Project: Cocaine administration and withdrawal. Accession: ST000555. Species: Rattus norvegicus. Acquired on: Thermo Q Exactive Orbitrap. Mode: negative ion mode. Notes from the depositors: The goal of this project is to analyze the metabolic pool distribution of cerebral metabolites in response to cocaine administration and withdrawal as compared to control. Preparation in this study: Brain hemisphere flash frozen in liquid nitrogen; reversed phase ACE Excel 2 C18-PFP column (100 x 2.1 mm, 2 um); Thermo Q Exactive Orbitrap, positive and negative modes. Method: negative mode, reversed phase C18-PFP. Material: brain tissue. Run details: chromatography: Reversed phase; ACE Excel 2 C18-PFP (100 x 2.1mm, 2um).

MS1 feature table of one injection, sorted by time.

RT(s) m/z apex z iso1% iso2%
282 370.4 6.9e3 - - -
282 448.0 8.7e3 - - -
282 315.2 6.8e3 - - -
282 269.1 5.9e3 1 30 -
283 364.2 3.6e4 1 24 -
283 335.2 3.2e4 1 22 -
283 492.1 6.3e3 - - -
283 272.8 9.3e3 - - -
283 339.2 6.8e3 - - -
284 422.3 3.4e4 1 33 -
284 357.1 1.6e4 1 31 -
284 271.1 1.1e4 - - -
284 998.8 9.2e3 1 66 -
284 206.9 5.5e3 - - -
285 301.2 1.0e4 - - -
286 401.0 7.4e3 - - -
286 320.2 2.6e4 1 25 -
286 425.2 1.8e4 1 38 -
286 342.2 1.0e4 - - -
286 193.2 6.1e3 - - -
287 303.1 1.5e4 1 21 -
287 213.1 1.4e4 - - -
287 356.2 1.2e4 - - -
287 391.3 7.1e3 - - -
287 355.1 6.8e3 - - -
288 359.3 2.8e4 1 28 -
288 374.4 2.7e4 1 32 -
288 227.2 1.8e4 - - -
288 502.3 1.0e4 1 41 -
288 348.0 1.0e4 - - -
288 350.1 6.6e3 - - -
289 527.2 7.8e3 - - -
289 465.3 7.4e3 - - -
289 428.3 6.9e3 - - -
289 406.3 4.3e4 1 32 7
289 505.8 1.4e4 1 44 -
289 428.2 1.2e4 1 37 -
289 477.2 1.1e4 - - -
289 209.1 1.0e4 1 20 -
289 402.2 1.0e4 - - -
